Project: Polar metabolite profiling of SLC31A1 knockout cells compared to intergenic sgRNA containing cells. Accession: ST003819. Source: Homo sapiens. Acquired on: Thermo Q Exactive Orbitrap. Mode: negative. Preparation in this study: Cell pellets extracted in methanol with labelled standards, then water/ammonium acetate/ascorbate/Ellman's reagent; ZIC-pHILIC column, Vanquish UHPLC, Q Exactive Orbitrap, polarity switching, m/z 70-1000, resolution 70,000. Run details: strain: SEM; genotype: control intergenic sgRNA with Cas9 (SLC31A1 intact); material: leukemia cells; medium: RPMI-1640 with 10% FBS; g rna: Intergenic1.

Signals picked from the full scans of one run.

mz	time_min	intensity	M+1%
318.047	11.84	1.8e5	-
303.999	11.86	1.5e6	-
328.927	11.86	1.2e6	15
88.965	11.86	8.8e5	-
416.943	11.86	6.8e5	-
232.015	11.86	5.3e5	-
320.956	11.86	4.6e5	-
244.015	11.86	3.6e5	-
308.062	11.86	2.7e5	-
237.999	11.86	1.9e5	-
234.030	11.86	1.9e5	-
418.959	11.88	2.1e6	16
89.010	11.88	1.0e6	-
261.006	11.88	8.6e5	-
161.026	11.88	6.1e5	-
235.027	11.88	5.8e5	-
392.977	11.88	4.4e5	-
410.950	11.88	2.6e5	-
205.016	11.88	2.0e5	-
88.979	11.88	2.0e5	-
320.995	11.88	1.9e5	-
233.011	11.90	2.3e6	7
245.011	11.90	9.6e5	-
173.009	11.90	3.8e5	-
292.960	11.90	3.7e5	-
410.990	11.90	3.3e5	-
228.929	11.90	3.2e5	-
204.980	11.92	2.2e6	6
290.948	11.92	1.7e6	13
149.954	11.92	1.6e6	-
276.004	11.92	8.3e5	-
321.008	11.92	3.3e5	-
114.984	11.92	3.0e5	-
186.969	11.92	2.8e5	-
298.903	11.92	2.5e5	-
173.026	11.92	2.1e5	-
132.995	11.94	2.1e6	-
128.968	11.94	1.1e6	15
340.982	11.94	8.7e5	-
203.983	11.94	5.9e5	-
